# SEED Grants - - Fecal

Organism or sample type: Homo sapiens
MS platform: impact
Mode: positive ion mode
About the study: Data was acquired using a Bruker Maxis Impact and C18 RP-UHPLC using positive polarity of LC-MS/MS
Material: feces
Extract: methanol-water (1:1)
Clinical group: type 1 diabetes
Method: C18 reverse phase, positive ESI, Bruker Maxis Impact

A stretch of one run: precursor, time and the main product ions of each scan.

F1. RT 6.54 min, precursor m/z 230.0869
{"msms": [[56.9679, 3], [77.0412, 7], [95.0529, 10], [105.0385, 59], [106.0419, 2], [117.0063, 4], [160.9986, 18], [165.9997, 2], [179.0106, 42], [180.0139, 2], [184.0128, 2], [197.0209, 71], [198.0264, 3], [207.0623, 1], [214.9642, 1], [215.0327, 100], [216.0377, 4]]}

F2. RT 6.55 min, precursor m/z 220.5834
{"msms": [[77.0427, 17], [95.0528, 15], [105.0389, 84], [106.0418, 9], [117.0073, 5], [130.0530, 3], [160.9985, 26], [176.9880, 3], [179.0095, 42], [180.0153, 4], [184.0126, 3], [197.0213, 71], [198.0244, 5], [202.0260, 4], [213.0892, 3], [215.0329, 100], [216.0363, 6], [217.0870, 3]]}

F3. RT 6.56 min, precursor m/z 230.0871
{"msms": [[56.9683, 1], [77.0421, 5], [95.0528, 9], [98.9872, 1], [105.0388, 69], [106.0417, 5], [117.0070, 3], [160.9995, 20], [179.0098, 36], [180.0110, 2], [197.0217, 78], [198.0234, 3], [202.0217, 1], [215.0330, 100], [216.0355, 4], [217.0344, 3], [217.0890, 1]]}

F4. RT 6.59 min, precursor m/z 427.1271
{"msms": [[105.0382, 100], [106.0424, 11], [145.1394, 8], [160.9994, 13], [163.0831, 64], [164.0880, 9], [179.0103, 22], [197.0208, 55], [215.0331, 62], [255.0689, 10], [327.2010, 16], [345.2106, 29], [365.1531, 34], [399.1288, 12], [417.1404, 12], [419.1967, 10], [425.2355, 13], [427.1274, 56]]}

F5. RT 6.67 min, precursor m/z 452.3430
{"msms": [[89.0640, 18], [101.1009, 9], [105.0400, 19], [111.0490, 13], [145.1295, 28], [149.0690, 12], [155.0775, 100], [156.0818, 11], [157.0941, 35], [163.0841, 9], [163.1412, 46], [173.0880, 21], [217.1180, 15], [255.1732, 15], [317.2103, 21], [331.1675, 36], [332.1706, 10], [449.3060, 21]]}

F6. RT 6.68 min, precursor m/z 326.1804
{"msms": [[77.0449, 5], [91.0575, 6], [95.0524, 6], [105.0386, 100], [106.0427, 7], [149.0666, 8], [160.9984, 12], [163.0838, 20], [163.1537, 5], [179.0099, 14], [197.0221, 27], [198.0259, 5], [215.0338, 46], [216.0386, 6], [217.0861, 10], [259.1357, 7], [261.1125, 7], [309.1894, 18]]}

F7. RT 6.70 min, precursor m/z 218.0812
{"msms": [[56.9684, 4], [77.0431, 15], [95.0535, 17], [105.0386, 87], [117.0059, 10], [150.9924, 14], [160.9983, 16], [169.0027, 5], [179.0116, 45], [180.0144, 5], [197.0223, 68], [198.0240, 8], [202.0280, 4], [215.0325, 100], [216.0354, 6]]}

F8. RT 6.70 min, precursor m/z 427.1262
{"msms": [[105.0383, 100], [106.0426, 9], [160.9991, 11], [163.0839, 50], [164.0869, 7], [179.0104, 32], [197.0205, 47], [215.0337, 75], [216.0359, 9], [305.0894, 10], [323.0963, 18], [337.2222, 19], [355.2346, 11], [365.1521, 18], [381.1207, 8], [399.1300, 36], [400.1354, 10], [427.1285, 35]]}

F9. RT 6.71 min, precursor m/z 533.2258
{"msms": [[105.0385, 90], [106.0418, 8], [163.0837, 100], [164.0874, 12], [179.0107, 5], [197.0222, 9], [215.0330, 12], [301.1245, 30], [362.1458, 85], [363.1487, 11], [381.1197, 14], [399.1310, 47], [400.1343, 12], [503.1619, 90], [504.1657, 30], [505.1666, 6], [521.1722, 28], [522.1771, 9]]}

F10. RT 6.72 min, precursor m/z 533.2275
{"msms": [[105.0386, 92], [106.0418, 8], [163.0839, 100], [164.0872, 12], [179.0110, 5], [197.0226, 9], [215.0336, 12], [301.1241, 32], [362.1460, 86], [363.1493, 11], [381.1206, 12], [399.1311, 47], [400.1353, 10], [503.1628, 89], [504.1660, 29], [505.1679, 6], [521.1734, 25], [522.1768, 9]]}

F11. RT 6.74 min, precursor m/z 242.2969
{"msms": [[77.0429, 9], [95.0541, 8], [105.0388, 89], [106.0423, 8], [150.9930, 3], [160.9991, 23], [163.0834, 6], [179.0106, 55], [180.0143, 3], [197.0225, 85], [198.0282, 5], [215.0333, 100], [216.0379, 12], [217.0421, 3], [219.0264, 3], [233.0432, 7], [239.0491, 4], [242.2968, 6]]}

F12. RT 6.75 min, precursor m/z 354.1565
{"msms": [[77.0415, 2], [95.0538, 2], [105.0387, 100], [106.0429, 8], [163.0843, 43], [164.0877, 5], [181.0437, 3], [195.1951, 4], [196.1991, 2], [197.0229, 2], [199.0578, 8], [200.0547, 2], [221.1737, 3], [303.0870, 6], [304.0911, 3], [336.3444, 3], [351.3198, 6], [352.3209, 6]]}

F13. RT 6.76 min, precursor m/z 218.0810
{"msms": [[77.0425, 15], [95.0528, 20], [105.0391, 85], [106.0429, 6], [117.0043, 4], [150.9928, 12], [160.9988, 13], [166.0018, 3], [179.0113, 38], [184.0150, 3], [197.0222, 63], [198.0325, 6], [215.0344, 100], [216.0404, 7]]}

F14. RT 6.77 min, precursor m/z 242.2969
{"msms": [[77.0419, 9], [95.0537, 6], [105.0391, 73], [106.0420, 7], [117.0049, 4], [160.9989, 27], [162.0026, 4], [163.0832, 6], [179.0106, 44], [183.0023, 3], [197.0221, 80], [198.0253, 8], [201.0136, 3], [215.0339, 100], [216.0399, 6], [233.0470, 6], [239.0479, 3], [242.2982, 7]]}

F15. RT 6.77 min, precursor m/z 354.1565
{"msms": [[95.0544, 7], [105.0390, 100], [106.0421, 5], [163.0837, 37], [164.0841, 4], [181.0436, 3], [195.1958, 4], [197.0209, 4], [199.0552, 3], [222.1816, 4], [281.1192, 3], [294.2583, 3], [303.0851, 4], [327.1994, 5], [337.2230, 3], [351.3192, 11], [352.2412, 3], [352.3238, 13]]}

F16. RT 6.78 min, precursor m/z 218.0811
{"msms": [[77.0426, 8], [95.0533, 23], [105.0395, 84], [106.0423, 7], [117.0054, 7], [150.9919, 9], [160.9989, 20], [166.0011, 5], [179.0108, 51], [185.0571, 6], [197.0233, 64], [198.0245, 8], [215.0343, 100], [216.0352, 7]]}

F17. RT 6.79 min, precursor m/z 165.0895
{"msms": [[77.0423, 23], [78.0455, 1], [84.9640, 1], [95.0539, 29], [96.0565, 3], [105.0403, 100], [106.0439, 10], [107.0436, 1], [163.0849, 1]]}

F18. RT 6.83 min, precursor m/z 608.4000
{"msms": [[89.0637, 59], [121.0705, 28], [133.0922, 100], [144.0842, 39], [166.0987, 36], [177.1209, 47], [188.1129, 19], [221.1490, 18], [247.2180, 54], [267.1705, 26], [291.2466, 27], [363.1948, 22], [365.1526, 16], [407.2225, 38], [451.2515, 50], [495.2801, 32], [605.4509, 98], [606.4568, 34]]}

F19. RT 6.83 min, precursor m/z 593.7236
{"msms": [[89.0638, 61], [121.0706, 35], [133.0927, 100], [144.0840, 51], [147.0876, 19], [166.0987, 42], [177.1212, 68], [188.1123, 17], [210.1282, 16], [221.1493, 17], [247.2181, 54], [291.2458, 35], [301.1685, 34], [363.1943, 21], [407.2241, 47], [451.2520, 58], [495.2789, 41], [591.4343, 24]]}

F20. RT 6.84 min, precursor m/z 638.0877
{"msms": [[89.0640, 15], [121.0704, 7], [133.0925, 25], [144.0845, 10], [166.0992, 11], [177.1208, 19], [247.2182, 15], [291.2467, 9], [319.2111, 16], [337.2217, 100], [338.2247, 21], [355.2327, 49], [356.2376, 11], [365.1543, 8], [373.2436, 11], [407.2234, 11], [451.2513, 14], [495.2783, 8]]}

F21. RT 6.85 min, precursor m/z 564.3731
{"msms": [[89.0641, 47], [121.0711, 26], [133.0928, 70], [144.0842, 31], [165.1001, 14], [166.0990, 19], [177.1217, 45], [247.2191, 42], [291.2469, 21], [363.1963, 14], [407.2236, 39], [451.2519, 41], [495.2811, 32], [539.3085, 13], [561.4245, 100], [561.5151, 50], [562.4277, 40], [562.5165, 22]]}

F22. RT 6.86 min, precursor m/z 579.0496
{"msms": [[89.0641, 60], [121.0710, 35], [133.0925, 100], [144.0845, 44], [147.0877, 20], [165.0994, 14], [166.0984, 28], [177.1222, 69], [188.1123, 18], [221.1509, 17], [247.2178, 55], [291.2470, 32], [363.1972, 22], [407.2241, 46], [451.2521, 60], [452.2549, 14], [495.2820, 40], [539.3099, 15]]}

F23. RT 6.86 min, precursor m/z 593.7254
{"msms": [[89.0642, 55], [121.0713, 28], [133.0926, 100], [144.0841, 50], [147.0880, 16], [165.0990, 14], [166.0991, 32], [177.1220, 58], [188.1142, 16], [221.1501, 18], [247.2192, 51], [291.2466, 35], [299.1541, 17], [363.1960, 15], [407.2247, 49], [451.2515, 51], [495.2802, 32], [539.3089, 15]]}

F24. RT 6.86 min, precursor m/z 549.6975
{"msms": [[89.0639, 61], [121.0706, 42], [133.0925, 100], [144.0846, 40], [147.0874, 20], [165.0999, 16], [166.0990, 27], [177.1211, 66], [221.1507, 16], [247.2188, 65], [291.2479, 28], [363.1955, 23], [407.2232, 53], [451.2535, 65], [452.2564, 16], [495.2788, 41], [539.3078, 18], [547.3920, 21]]}

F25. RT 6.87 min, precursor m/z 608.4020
{"msms": [[89.0639, 21], [121.0710, 12], [133.0925, 35], [144.0847, 14], [147.0878, 8], [166.0993, 12], [177.1215, 22], [188.1125, 7], [210.1280, 6], [221.1507, 6], [247.2176, 21], [291.2469, 11], [363.1964, 6], [407.2240, 15], [451.2510, 16], [495.2812, 14], [605.4529, 100], [606.4561, 37]]}

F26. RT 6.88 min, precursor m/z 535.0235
{"msms": [[85.1066, 21], [89.0645, 68], [121.0714, 53], [133.0936, 100], [144.0858, 42], [147.0884, 26], [165.1015, 19], [166.1009, 25], [177.1219, 62], [221.1516, 19], [247.2201, 64], [291.2494, 32], [337.2232, 27], [363.1981, 28], [407.2272, 56], [451.2550, 75], [452.2600, 21], [495.2838, 53]]}

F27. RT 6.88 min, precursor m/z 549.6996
{"msms": [[89.0645, 70], [121.0715, 52], [133.0937, 100], [144.0855, 44], [147.0885, 24], [165.1005, 21], [166.1002, 32], [177.1232, 64], [221.1528, 17], [247.2206, 69], [291.2493, 32], [363.2001, 21], [407.2270, 52], [451.2556, 70], [495.2866, 42], [539.3128, 17], [547.3637, 18], [547.3985, 20]]}

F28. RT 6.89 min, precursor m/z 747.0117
{"msms": [[89.0645, 46], [121.0715, 17], [133.0937, 100], [144.0854, 29], [147.0897, 13], [165.1006, 15], [166.1004, 29], [177.1229, 54], [188.1148, 17], [210.1312, 11], [221.1511, 19], [247.2199, 65], [248.2239, 13], [291.2495, 57], [292.2524, 14], [407.2267, 23], [451.2554, 29], [495.2841, 20]]}

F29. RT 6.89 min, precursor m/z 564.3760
{"msms": [[89.0644, 14], [121.0717, 7], [133.0936, 23], [144.0858, 9], [147.0892, 5], [166.0997, 6], [177.1227, 13], [247.2205, 13], [291.2488, 6], [363.1980, 4], [407.2277, 10], [451.2565, 12], [495.2840, 8], [539.3153, 4], [561.4282, 100], [561.5178, 20], [562.4321, 39], [562.5218, 10]]}

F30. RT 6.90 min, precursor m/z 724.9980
{"msms": [[89.0647, 50], [121.0716, 19], [133.0935, 100], [144.0855, 34], [147.0888, 13], [165.1009, 19], [166.1002, 31], [177.1227, 59], [188.1147, 19], [210.1298, 13], [221.1516, 20], [247.2206, 67], [248.2239, 12], [291.2490, 56], [292.2529, 12], [407.2279, 25], [451.2551, 28], [495.2839, 21]]}

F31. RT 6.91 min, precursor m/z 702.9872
{"msms": [[85.1063, 12], [89.0652, 58], [121.0722, 26], [133.0945, 100], [144.0864, 41], [147.0902, 16], [165.1018, 17], [166.1015, 29], [177.1240, 58], [188.1160, 15], [221.1532, 19], [247.2220, 71], [248.2251, 15], [291.2506, 59], [365.1587, 12], [407.2299, 30], [451.2585, 35], [495.2874, 25]]}

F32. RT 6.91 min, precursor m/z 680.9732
{"msms": [[89.0652, 48], [121.0725, 25], [133.0945, 100], [144.0867, 35], [147.0896, 15], [165.1016, 18], [166.1012, 31], [177.1239, 55], [188.1159, 16], [221.1536, 19], [247.2217, 71], [248.2258, 17], [291.2510, 53], [337.1258, 23], [365.1590, 49], [407.2300, 29], [451.2580, 33], [495.2895, 22]]}

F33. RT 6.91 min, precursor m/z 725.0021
{"msms": [[89.0653, 49], [121.0722, 21], [133.0945, 100], [144.0868, 35], [147.0894, 13], [165.1018, 17], [166.1016, 32], [177.1239, 54], [188.1156, 17], [210.1314, 13], [221.1522, 20], [247.2220, 64], [248.2255, 12], [291.2508, 58], [292.2549, 15], [407.2292, 23], [451.2581, 28], [495.2879, 22]]}

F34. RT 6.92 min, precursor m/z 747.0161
{"msms": [[89.0651, 45], [121.0724, 17], [133.0945, 100], [144.0867, 38], [147.0897, 14], [165.1016, 15], [166.1016, 33], [177.1237, 55], [188.1163, 19], [221.1528, 20], [247.2219, 69], [248.2252, 14], [291.2509, 58], [292.2541, 12], [407.2298, 24], [451.2579, 28], [495.2876, 21], [747.0074, 27]]}

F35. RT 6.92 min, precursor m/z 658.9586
{"msms": [[89.0654, 52], [121.0722, 29], [133.0946, 100], [144.0868, 34], [147.0899, 18], [165.1021, 21], [166.1013, 28], [177.1240, 57], [188.1159, 22], [221.1530, 20], [247.2221, 79], [248.2244, 16], [291.2508, 53], [292.2557, 15], [363.2015, 13], [407.2294, 31], [451.2589, 37], [495.2889, 27]]}

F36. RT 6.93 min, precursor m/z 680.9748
{"msms": [[89.0655, 58], [121.0725, 26], [133.0947, 100], [144.0867, 36], [147.0908, 18], [165.1019, 18], [166.1019, 27], [177.1241, 61], [188.1171, 18], [221.1526, 18], [247.2224, 76], [248.2259, 16], [291.2513, 54], [337.1274, 17], [365.1601, 33], [407.2308, 31], [451.2589, 34], [495.2881, 21]]}

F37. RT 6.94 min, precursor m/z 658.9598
{"msms": [[89.0655, 52], [121.0727, 28], [133.0949, 100], [144.0868, 35], [147.0898, 17], [149.1055, 13], [165.1026, 21], [166.1019, 29], [177.1243, 54], [188.1165, 16], [221.1526, 19], [247.2226, 75], [248.2258, 15], [291.2514, 55], [363.2014, 14], [407.2305, 29], [451.2606, 32], [495.2882, 21]]}

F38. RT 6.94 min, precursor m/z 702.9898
{"msms": [[89.0653, 47], [121.0725, 26], [133.0947, 100], [144.0864, 32], [147.0902, 17], [165.1015, 21], [166.1017, 28], [177.1243, 61], [188.1162, 21], [210.1320, 10], [221.1534, 18], [247.2224, 70], [248.2256, 13], [291.2513, 56], [292.2555, 14], [407.2299, 28], [451.2592, 30], [495.2894, 19]]}

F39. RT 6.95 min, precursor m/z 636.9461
{"msms": [[89.0655, 52], [121.0726, 34], [133.0947, 100], [144.0865, 36], [147.0902, 19], [165.1025, 20], [166.1022, 32], [177.1247, 56], [188.1168, 17], [221.1529, 17], [247.2225, 78], [248.2270, 17], [291.2515, 52], [337.2278, 17], [407.2304, 31], [451.2600, 38], [495.2896, 22], [633.4619, 17]]}

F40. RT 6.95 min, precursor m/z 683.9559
{"msms": [[89.0654, 6], [121.0726, 2], [133.0944, 10], [144.0866, 6], [147.0905, 2], [166.1014, 5], [177.1245, 6], [188.1160, 3], [247.2224, 7], [291.2519, 6], [363.2013, 2], [407.2296, 5], [451.2587, 6], [495.2874, 4], [680.4448, 5], [680.9482, 6], [681.4525, 4], [683.9548, 100]]}

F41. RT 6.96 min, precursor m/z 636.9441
{"msms": [[85.1062, 17], [89.0652, 61], [121.0725, 39], [133.0945, 100], [144.0866, 37], [147.0902, 19], [165.1017, 25], [166.1015, 32], [177.1239, 61], [188.1158, 17], [221.1526, 20], [247.2217, 85], [248.2260, 17], [291.2503, 54], [407.2303, 34], [451.2585, 42], [495.2868, 29], [633.4547, 18]]}

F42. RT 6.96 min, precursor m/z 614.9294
{"msms": [[85.1065, 16], [89.0653, 49], [121.0729, 38], [133.0944, 100], [144.0864, 36], [147.0899, 21], [165.1019, 18], [166.1016, 31], [177.1240, 51], [188.1161, 15], [221.1530, 16], [247.2222, 80], [248.2253, 16], [291.2509, 48], [363.2014, 14], [407.2303, 32], [451.2586, 38], [495.2876, 27]]}

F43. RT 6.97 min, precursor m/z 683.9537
{"msms": [[89.0651, 5], [121.0725, 3], [133.0944, 10], [144.0862, 6], [147.0898, 2], [166.1014, 5], [177.1239, 6], [188.1162, 2], [247.2211, 7], [291.2511, 5], [363.1990, 2], [407.2286, 5], [451.2570, 5], [495.2874, 4], [680.4432, 5], [680.9450, 6], [681.4478, 3], [683.9536, 100]]}

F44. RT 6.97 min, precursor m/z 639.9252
{"msms": [[89.0652, 5], [121.0720, 2], [133.0942, 8], [144.0864, 4], [147.0896, 2], [166.1006, 4], [177.1232, 5], [188.1157, 2], [247.2216, 7], [291.2508, 4], [363.2021, 2], [407.2303, 5], [451.2593, 5], [495.2876, 3], [636.4128, 6], [636.9159, 7], [637.4207, 4], [639.9250, 100]]}

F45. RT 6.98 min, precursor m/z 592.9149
{"msms": [[89.0649, 59], [121.0725, 50], [133.0941, 100], [144.0868, 38], [147.0901, 23], [165.1018, 24], [166.1016, 35], [177.1234, 58], [221.1519, 17], [247.2218, 91], [248.2252, 15], [291.2506, 47], [363.1999, 15], [407.2286, 40], [451.2573, 41], [495.2869, 26], [589.4267, 27], [590.4315, 20]]}

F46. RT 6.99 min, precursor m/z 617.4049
{"msms": [[89.0647, 4], [121.0716, 2], [133.0934, 5], [144.0857, 3], [166.1006, 2], [177.1225, 3], [247.2207, 5], [291.2497, 2], [319.2437, 1], [363.1998, 1], [407.2274, 3], [451.2562, 4], [495.2847, 2], [540.0363, 1], [614.3959, 7], [614.8986, 5], [615.3997, 2], [617.4056, 100]]}

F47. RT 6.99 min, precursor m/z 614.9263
{"msms": [[85.1065, 16], [89.0647, 65], [121.0721, 45], [133.0932, 100], [144.0860, 40], [147.0895, 28], [149.1044, 17], [165.1013, 23], [166.1009, 30], [177.1226, 62], [188.1146, 18], [247.2199, 75], [248.2233, 16], [291.2495, 50], [319.2434, 19], [407.2260, 32], [451.2570, 43], [495.2823, 27]]}

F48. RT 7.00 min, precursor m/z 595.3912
{"msms": [[89.0645, 3], [121.0723, 2], [133.0935, 5], [144.0853, 2], [147.0892, 1], [166.1003, 2], [177.1232, 3], [221.1521, 1], [247.2200, 4], [291.2494, 2], [363.1996, 1], [407.2273, 3], [451.2564, 3], [495.2841, 2], [592.3824, 8], [592.8837, 5], [593.3849, 3], [595.3907, 100]]}

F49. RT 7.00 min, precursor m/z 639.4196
{"msms": [[89.0647, 3], [121.0713, 2], [133.0936, 6], [144.0861, 3], [147.0894, 2], [149.1049, 2], [166.1000, 3], [177.1232, 4], [188.1146, 2], [247.2206, 4], [291.2492, 3], [407.2281, 3], [451.2568, 4], [495.2834, 2], [636.4090, 7], [636.9119, 4], [637.4120, 3], [639.4196, 100]]}

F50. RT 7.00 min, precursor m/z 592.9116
{"msms": [[89.0645, 57], [121.0716, 49], [133.0936, 100], [144.0861, 46], [147.0892, 25], [149.1047, 19], [165.1005, 20], [166.1012, 28], [177.1227, 61], [247.2202, 85], [248.2231, 17], [291.2496, 43], [363.1994, 17], [407.2267, 38], [451.2549, 43], [495.2854, 25], [589.4236, 38], [590.4286, 35]]}

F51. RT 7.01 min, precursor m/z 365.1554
{"msms": [[93.0733, 3], [107.0923, 2], [109.1065, 3], [121.1076, 3], [161.1419, 3], [215.1886, 3], [243.1142, 9], [251.0940, 3], [275.1717, 7], [305.3098, 4], [337.2291, 3], [341.2175, 7], [347.3230, 5], [353.2203, 4], [359.2303, 12], [363.2583, 4], [363.3613, 3], [365.1554, 100]]}

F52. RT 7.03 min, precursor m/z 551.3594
{"msms": [[89.0647, 6], [121.0707, 3], [133.0929, 9], [135.0877, 1], [144.0845, 3], [147.0886, 2], [166.0997, 2], [177.1216, 3], [247.2196, 4], [257.1780, 4], [291.2479, 2], [407.2271, 3], [451.2540, 4], [495.2825, 2], [548.3520, 10], [548.8546, 7], [549.3580, 6], [551.3597, 100]]}

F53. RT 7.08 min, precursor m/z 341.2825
{"msms": [[95.0864, 2], [105.0383, 43], [106.0423, 2], [161.0722, 2], [163.0827, 40], [164.0856, 5], [183.1490, 2], [215.0346, 2], [264.2801, 5], [321.2252, 3], [339.1286, 3], [339.2372, 24], [341.2825, 100]]}

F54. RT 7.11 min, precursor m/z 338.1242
{"msms": [[83.0871, 8], [109.1063, 8], [121.1064, 6], [123.1233, 9], [181.1615, 6], [245.1183, 8], [273.1519, 7], [319.3303, 11], [321.2259, 100], [322.2299, 11], [335.2060, 7], [338.1243, 14]]}

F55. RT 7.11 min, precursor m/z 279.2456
{"msms": [[69.0730, 43], [79.0573, 34], [81.0734, 44], [83.0895, 76], [93.0748, 83], [95.0901, 93], [97.0699, 33], [97.1052, 42], [107.0905, 100], [109.1069, 43], [121.1071, 73], [125.1014, 27], [135.1245, 68], [139.1176, 29], [149.1393, 53], [153.1345, 24], [163.1583, 27], [273.1492, 23]]}

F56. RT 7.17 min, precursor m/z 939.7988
{"msms": [[339.2381, 6], [340.2412, 1], [345.2555, 3], [357.2493, 26], [358.2526, 5], [375.2608, 14], [376.2642, 3], [639.5185, 100], [640.5219, 41], [641.5237, 9], [642.5261, 1], [643.5126, 1]]}

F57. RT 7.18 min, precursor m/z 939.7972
{"msms": [[339.2370, 6], [340.2408, 1], [345.2541, 3], [357.2487, 26], [358.2520, 5], [375.2597, 14], [376.2638, 3], [639.5170, 100], [640.5203, 40], [641.5228, 9], [642.5234, 1], [643.5110, 1]]}

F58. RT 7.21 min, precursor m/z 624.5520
{"msms": [[321.2555, 5], [322.2576, 1], [323.2707, 100], [324.2738, 17], [325.2764, 2], [341.2697, 3], [359.2804, 5], [360.2831, 1], [478.0102, 1], [540.0297, 3], [558.0403, 1], [621.4716, 11], [622.0564, 33], [622.4755, 3]]}

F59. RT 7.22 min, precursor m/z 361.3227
{"msms": [[61.0432, 19], [95.0887, 19], [105.0372, 80], [161.0730, 33], [163.0369, 23], [163.0821, 100], [207.0642, 75], [233.0812, 32], [249.1322, 17], [251.0870, 41], [271.1402, 17], [277.1106, 63], [321.1363, 30], [339.2366, 31], [340.2361, 44], [345.3433, 17], [357.2502, 36], [359.2775, 25]]}

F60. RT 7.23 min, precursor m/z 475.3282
{"msms": [[85.1050, 1], [89.0635, 3], [133.0917, 6], [144.0830, 2], [177.1204, 5], [207.0661, 1], [233.0803, 1], [251.0931, 2], [277.1107, 2], [289.1779, 2], [333.2047, 2], [377.2326, 2], [419.2443, 1], [450.3044, 2], [472.3194, 18], [472.8214, 13], [473.3662, 32], [475.3279, 100]]}
